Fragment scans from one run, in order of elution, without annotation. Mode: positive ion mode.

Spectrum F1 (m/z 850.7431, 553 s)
  mass/charge rel. int. (%)
      850.747           100
      605.517             7
      591.499            12
      579.499            10
      577.498            22
      565.482             6
      563.505            10
      551.461             7
      549.488             5
      535.476             5

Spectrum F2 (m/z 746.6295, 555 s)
  mass/charge rel. int. (%)
      746.632           100
      603.531             5
      575.499             7
      523.470            77
      520.500             9
      501.391            25
      473.358            24
      439.388             5
      161.133             7
       88.114            13

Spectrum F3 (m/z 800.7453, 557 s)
  mass/charge rel. int. (%)
      783.640            13
      599.503            14
      577.508           100
      576.505            52
      575.503            18
      527.398            30
      526.394            21
      503.404            29
      502.396            14
      501.393            11

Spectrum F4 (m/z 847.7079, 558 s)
  mass/charge rel. int. (%)
      765.597            20
      760.713             7
      662.626             5
      591.497            13
      576.502             6
      575.501             8
      550.490             5
      468.416             7
      103.132             8
      102.128           100

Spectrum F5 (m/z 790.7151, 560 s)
  mass/charge rel. int. (%)
      773.652            60
      603.524            24
      602.518            16
      601.508            81
      600.505            43
      518.427            15
      493.416            96
      492.413           100
      491.404            48
      490.393            22

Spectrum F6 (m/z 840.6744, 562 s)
  mass/charge rel. int. (%)
      823.675           100
      755.613            25
      597.485            78
      567.486            29
      566.482            20
      551.505            60
      549.481            45
      545.455            91
      543.438            78
      519.434            17

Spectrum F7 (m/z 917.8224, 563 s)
  mass/charge rel. int. (%)
      900.765            38
      882.762            68
      620.530            41
      619.524            31
      618.514           100
      617.508            60
      604.533            47
      603.531            34
      602.521            49
      601.516            23

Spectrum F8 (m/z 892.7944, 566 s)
  mass/charge rel. int. (%)
      892.788           100
      875.761            18
      857.759            51
      619.520            20
      618.513            11
      603.534            25
      601.517            51
      593.506            13
      577.516            49
      575.502            48

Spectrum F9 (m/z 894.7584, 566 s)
  mass/charge rel. int. (%)
      877.772            32
      859.765            59
      621.541            18
      604.537            11
      603.529            52
      602.521            15
      579.523            15
      578.521            19
      577.516           100
      576.504            19

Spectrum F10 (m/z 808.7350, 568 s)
  mass/charge rel. int. (%)
      808.732           100
      791.674             2
      577.517            51
      549.487            17
      535.432             2
      521.450             2
       88.114            35

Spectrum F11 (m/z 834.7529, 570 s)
  mass/charge rel. int. (%)
      834.747           100
      817.692             2
      603.534            20
      577.516             3
      575.502            52
      561.450             2
      549.488             2
      547.472             3
       88.114            38

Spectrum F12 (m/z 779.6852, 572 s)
  mass/charge rel. int. (%)
      779.683           100
      744.610             8
      576.509             8
      575.501            11
      547.467             7
      520.444             7
      519.443             8
      482.430            11
      481.421             8
      467.409             7

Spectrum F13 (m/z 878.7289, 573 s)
  mass/charge rel. int. (%)
      796.651            81
      619.523            47
      605.510           100
      591.500            28
      579.498            68
      578.525            21
      577.516            40
      565.517            23
      563.500            27
      549.485            26

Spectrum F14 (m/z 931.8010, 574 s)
  mass/charge rel. int. (%)
      931.803           100
      871.628            21
      846.672             3
      769.639             2
      634.544             2
      632.531             2
      602.525             2
      493.424             1
       88.113             1
       59.064             2

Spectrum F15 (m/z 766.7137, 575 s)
  mass/charge rel. int. (%)
      579.525            47
      577.510           100
      576.505            51
      549.481            40
      521.449            39
      493.416            98
      492.412            86
      469.416            53
      468.411            64
      467.405            56

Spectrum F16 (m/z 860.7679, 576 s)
  mass/charge rel. int. (%)
      860.763           100
      843.702             2
      603.532             6
      601.518            17
      577.512             1
      575.500            11
      573.486             2
      549.485             4
      547.472             1
       88.114            37

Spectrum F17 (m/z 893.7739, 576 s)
  mass/charge rel. int. (%)
      876.714            65
      858.703             8
      620.532            12
      619.527             6
      598.489           100
      597.487            53
      596.474            51
      595.471            26
      594.516             6
      578.520             9

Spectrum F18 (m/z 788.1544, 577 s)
  mass/charge rel. int. (%)
      771.653            77
      605.579             8
      605.556            45
      565.536            37
      565.509           100
      515.423            14
      491.415            20
      487.391            20
      184.074            54
       93.073             9

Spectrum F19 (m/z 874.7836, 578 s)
  mass/charge rel. int. (%)
      874.774           100
      871.977             2
      857.746             1
      617.519             1
      603.537             2
      601.521             2
      577.518             2
      575.498             5
      102.128            32
       88.112             1

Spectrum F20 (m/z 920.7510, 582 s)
  mass/charge rel. int. (%)
      903.789            43
      885.786            75
      621.532            67
      620.532            52
      619.526            26
      605.545            75
      604.538            26
      603.534           100
      601.516            72
      575.503            16

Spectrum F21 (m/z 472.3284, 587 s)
  mass/charge rel. int. (%)
      472.326           100
      427.298            19
      315.179            29
      209.112             6
      165.093            10
      147.083             7
      133.091             4
       89.061             1

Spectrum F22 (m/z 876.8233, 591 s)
  mass/charge rel. int. (%)
      622.488             3
      603.537             6
      596.473             2
      577.519             7
      102.129           100
      100.114             2
       88.113             4

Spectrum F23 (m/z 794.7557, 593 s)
  mass/charge rel. int. (%)
      577.514            66
      576.504            22
      549.484            86
      548.475            21
      523.470            36
      521.452           100
      520.442            34
      497.445            29
      496.442            34
      495.438            63

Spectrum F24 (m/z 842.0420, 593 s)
  mass/charge rel. int. (%)
      827.695            10
      768.734            38
      577.494            50
      547.470            49
      545.477             8
      523.478             8
      523.454            32
      495.435           100
      123.118            15
       88.112             6

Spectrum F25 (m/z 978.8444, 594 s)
  mass/charge rel. int. (%)
      978.844           100
      943.815             1
      918.699             1
      599.501             1
      102.129            14
      100.113             2
       60.084             1

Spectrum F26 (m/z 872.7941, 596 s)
  mass/charge rel. int. (%)
      855.731            72
      601.509            67
      600.506            58
      599.499            25
      577.508            15
      576.505            14
      575.493           100
      574.490            93
      573.485            43
      572.475             9

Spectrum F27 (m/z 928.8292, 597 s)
  mass/charge rel. int. (%)
      928.828           100
      102.129            41
       60.084             1

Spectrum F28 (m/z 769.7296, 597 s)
  mass/charge rel. int. (%)
      552.506            26
      551.503            10
      524.474           100
      523.471            44
      496.443            85
      495.439            45
      468.410             3
      467.413             3

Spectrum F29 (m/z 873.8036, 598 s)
  mass/charge rel. int. (%)
      856.738            88
      602.514            62
      601.509            64
      600.504            50
      599.497            27
      577.508            32
      576.499           100
      575.494            97
      574.489            70
      573.483            35

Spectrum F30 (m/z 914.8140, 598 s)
  mass/charge rel. int. (%)
      914.809           100
      897.752             9
      879.741             2
      615.496             2
      605.550             1
      603.534            38
      601.524             3
      599.502             2
      577.526             1
       88.113            21

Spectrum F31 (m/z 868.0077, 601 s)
  mass/charge rel. int. (%)
      850.752            19
      607.560             7
      580.531             8
      579.526            12
      579.498             4
      578.493             4
      117.150             3
      116.145            17
       89.116            31
       88.113           100

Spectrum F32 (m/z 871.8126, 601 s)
  mass/charge rel. int. (%)
      854.727           100
      600.504            48
      599.501            23
      598.488            95
      597.485            54
      576.503            96
      575.500            62
      574.487           100
      573.485            65
      572.473            27

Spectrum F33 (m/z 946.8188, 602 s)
  mass/charge rel. int. (%)
      929.756            68
      651.533            18
      649.515            86
      647.500            36
      627.528             8
      625.517            65
      623.495            15
      601.516           100
      599.501            94
      337.274            10

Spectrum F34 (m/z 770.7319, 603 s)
  mass/charge rel. int. (%)
      553.508            50
      552.503            30
      525.477           100
      524.476            87
      523.465            22
      497.445           100
      496.441            99
      495.440            40
      469.413            19
      468.411            18

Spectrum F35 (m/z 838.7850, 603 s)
  mass/charge rel. int. (%)
      838.778           100
      778.699             2
      773.547             1
      579.533             3
      565.492             2
      551.492             4
      523.475             2
      522.460             3
      521.447             2
       88.112            24

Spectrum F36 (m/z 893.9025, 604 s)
  mass/charge rel. int. (%)
      876.781             9
      876.755             8
      620.536             6
      578.508             8
      576.510             5
      116.141             9
      102.128             3
       90.118             5
       89.117            28
       88.113           100

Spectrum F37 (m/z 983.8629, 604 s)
  mass/charge rel. int. (%)
      983.869           100
      951.811             6
      901.738             7
      901.711            27
      825.688            60
      597.476             3
      531.493            11
      103.132             8
      102.129            40
       88.110             2

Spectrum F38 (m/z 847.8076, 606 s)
  mass/charge rel. int. (%)
      602.520            79
      601.517            45
      576.503            95
      575.500            68
      574.488            78
      573.485            50
      550.487           100
      549.484            74
      548.473            92
      547.469            72

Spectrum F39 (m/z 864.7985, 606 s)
  mass/charge rel. int. (%)
      864.793           100
      633.575             1
      605.559             1
      591.477             1
      577.508             3
      551.504             2
      549.485             2
      548.481             3
      547.464             2
       88.113            20

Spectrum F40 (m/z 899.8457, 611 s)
  mass/charge rel. int. (%)
      882.757            95
      864.748            11
      604.534            18
      603.535             9
      602.518           100
      601.515            74
      600.503            81
      599.500            61
      339.289             4
      263.237             6

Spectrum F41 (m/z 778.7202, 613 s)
  mass/charge rel. int. (%)
      778.731           100
      761.697            46
      561.516            50
      535.503            86
      533.492            41
      519.442            30
      507.476            80
      505.450            19
      481.460            90
      116.145            25

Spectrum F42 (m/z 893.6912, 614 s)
  mass/charge rel. int. (%)
      893.702           100
      890.984             3
      876.772             1
      606.545             2
      577.519             2
       89.116             6
       88.113            55

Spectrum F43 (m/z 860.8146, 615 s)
  mass/charge rel. int. (%)
      843.742            21
      603.533             5
      601.517            79
      589.518            21
      587.502            55
      577.517             6
      575.502            51
      573.487            13
      563.502           100
      561.487            86

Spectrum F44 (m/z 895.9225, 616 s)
  mass/charge rel. int. (%)
      878.742             7
      600.508             5
      598.487             4
      116.145            10
       89.116            29
       88.114           100

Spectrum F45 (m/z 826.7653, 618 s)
  mass/charge rel. int. (%)
      826.761           100
      581.539             8
      580.529            11
      553.503            16
      552.497            20
      551.495            17
      527.483             6
      526.484            12
      525.481            10
      523.471             6

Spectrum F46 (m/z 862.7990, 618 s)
  mass/charge rel. int. (%)
      845.761            11
      603.531            34
      591.530            14
      589.519            34
      577.516            21
      575.503            25
      565.515            19
      564.506             8
      563.503           100
      562.483             6

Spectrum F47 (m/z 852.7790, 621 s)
  mass/charge rel. int. (%)
      852.784           100
      580.527             6
      579.517            21
      578.510            26
      577.510            16
      575.501            10
      554.509            10
      553.506            13
      552.497            14
      551.498            13

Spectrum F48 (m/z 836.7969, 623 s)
  mass/charge rel. int. (%)
      819.734             2
      591.533            14
      577.518            63
      565.519             7
      563.502           100
      551.502            11
      549.487            19
      537.486            77
      535.473             3

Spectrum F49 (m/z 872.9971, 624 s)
  mass/charge rel. int. (%)
      855.744            22
      601.516            22
      599.502            50
      577.519            13
      575.500           100
      573.485            30
      551.498             2
      313.270             2

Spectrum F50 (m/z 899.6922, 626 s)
  mass/charge rel. int. (%)
      883.771            24
      882.764            43
      626.521            15
      603.533            48
      602.518            77
      601.516           100
      600.502            57
      599.503            47
      578.521            21
      577.509            17

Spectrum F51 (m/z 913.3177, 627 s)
  mass/charge rel. int. (%)
      913.312            33
      896.776            17
      895.771            18
      625.517            27
      613.511            23
      603.530            21
      601.514            19
      599.505            19
      592.536            45
      591.531           100

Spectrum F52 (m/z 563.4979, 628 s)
  mass/charge rel. int. (%)
      563.501           100
       85.105             3

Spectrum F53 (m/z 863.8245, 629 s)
  mass/charge rel. int. (%)
      604.535            44
      590.521            84
      589.517            41
      578.521            38
      576.505            54
      575.502            25
      566.521            47
      565.518            27
      564.506           100
      563.501            51

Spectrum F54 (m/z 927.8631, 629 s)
  mass/charge rel. int. (%)
      910.792            98
      654.552            59
      653.549            24
      630.553            38
      628.537           100
      627.533            53
      604.537            41
      603.533            23
      578.521            59
      577.518            35

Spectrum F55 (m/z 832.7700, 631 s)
  mass/charge rel. int. (%)
      832.767           100
      815.741            31
      589.553            11
      587.536            33
      573.488            21
      561.525            74
      559.504            14
      537.525            16
      535.505            68
      533.486            11

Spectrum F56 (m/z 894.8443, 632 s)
  mass/charge rel. int. (%)
      894.842           100
      834.736             5
      637.532             1
      623.504             2
      578.519             3
      578.499             1
      577.504             3
      552.507             2
      551.518             1
       88.113            18

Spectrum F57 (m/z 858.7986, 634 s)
  mass/charge rel. int. (%)
      841.762            56
      613.552            17
      601.518            87
      599.500            21
      587.537            35
      575.504            18
      563.541            37
      561.521           100
      559.505            27
      509.491            16

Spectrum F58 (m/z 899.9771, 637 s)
  mass/charge rel. int. (%)
      882.760            46
      604.538            10
      603.531            23
      602.518           100
      601.517            52
      600.503            76
      599.500            33
      578.520             7
      577.516            13
      575.502             8

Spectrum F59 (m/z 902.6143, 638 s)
  mass/charge rel. int. (%)
      885.787            24
      867.775             3
      629.548            12
      605.545            56
      603.530           100
      601.515            62
      577.517             5
      575.502             8
      339.289             3
      265.252             4

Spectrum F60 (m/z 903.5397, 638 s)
  mass/charge rel. int. (%)
      886.794            17
      630.554             7
      629.550             5
      606.552            41
      605.549            42
      604.536            74
      603.532           100
      602.522            45
      601.517            48
      576.507             3

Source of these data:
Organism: Homo sapiens
Study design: Study of how chronic exercise training and an acute exercise session affect metabolic risk factors and adipose tissue in overweight adults. Adipose tissue was sampled before and one hour after a 1 h exercise session. Pooled plasma, lipid standards and experiment pools serve as controls.
Method: QTOF positive mode
Material: subcutaneous adipose tissue
Treatment: one hour after acute exercise
Dataset: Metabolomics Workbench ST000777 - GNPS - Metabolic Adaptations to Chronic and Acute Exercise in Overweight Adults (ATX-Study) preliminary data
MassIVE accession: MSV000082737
